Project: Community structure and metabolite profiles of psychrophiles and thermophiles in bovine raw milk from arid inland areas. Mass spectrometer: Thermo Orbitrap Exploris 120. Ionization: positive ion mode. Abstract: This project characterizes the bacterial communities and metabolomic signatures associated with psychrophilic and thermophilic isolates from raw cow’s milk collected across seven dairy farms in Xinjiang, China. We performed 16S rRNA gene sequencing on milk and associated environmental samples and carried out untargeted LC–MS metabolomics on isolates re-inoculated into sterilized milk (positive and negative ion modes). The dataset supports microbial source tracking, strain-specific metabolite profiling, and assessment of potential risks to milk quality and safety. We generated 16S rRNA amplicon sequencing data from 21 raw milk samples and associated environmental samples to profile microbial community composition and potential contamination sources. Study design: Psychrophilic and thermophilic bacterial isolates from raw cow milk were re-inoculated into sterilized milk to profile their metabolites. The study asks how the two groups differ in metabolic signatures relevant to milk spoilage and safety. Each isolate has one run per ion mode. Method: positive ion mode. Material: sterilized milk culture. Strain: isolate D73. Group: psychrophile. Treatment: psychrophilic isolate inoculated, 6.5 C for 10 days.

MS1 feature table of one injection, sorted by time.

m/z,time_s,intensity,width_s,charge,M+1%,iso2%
537.5360,409,2.2e5,11,-,-,-
816.7032,409,2.1e5,18,-,-,-
621.7111,409,1.6e5,3,-,-,-
253.1804,409,1.1e5,3,-,-,-
327.3823,409,3.3e5,8,-,-,-
600.5078,409,2.3e5,5,-,-,-
556.4426,409,2.1e5,3,-,-,-
797.5817,409,2.0e5,2,-,-,-
741.1961,409,2.0e5,7,-,-,-
407.1863,409,1.9e5,3,-,-,-
879.7470,409,1.6e5,6,-,-,-
421.7335,409,1.4e5,3,-,-,-
424.4519,409,1.4e5,7,-,-,-
316.2849,409,1.4e5,3,-,-,-
145.9857,409,1.3e5,2,-,-,-
235.1696,410,4.3e5,3,-,-,-
666.5073,410,3.9e5,12,1,44,-
800.6182,410,3.0e5,21,-,-,-
863.0231,410,2.8e5,2,-,-,-
887.3905,410,2.6e5,3,-,-,-
889.4613,410,2.6e5,2,-,-,-
427.4713,410,2.0e5,2,-,-,-
610.2747,410,1.7e5,4,-,-,-
680.5195,410,1.6e5,5,-,-,-
137.9877,410,1.5e5,7,-,-,-
521.1392,410,1.4e5,3,-,-,-
685.1653,410,1.3e5,3,-,-,-
141.9835,410,1.3e5,7,-,-,-
366.7657,410,1.3e5,2,-,-,-
272.2494,410,1.2e5,2,-,-,-
100.5101,410,4.6e5,13,-,-,-
321.1671,410,2.4e5,3,-,-,-
365.2120,410,2.0e5,4,-,-,-
313.1655,410,1.9e5,3,-,-,-
385.3335,410,1.9e5,19,-,-,-
207.0179,410,1.8e5,5,-,-,-
610.1528,410,1.5e5,5,-,-,-
199.1809,410,1.3e5,3,-,-,-
325.3303,410,4.6e5,9,-,-,-
426.4678,410,3.6e5,6,-,-,-
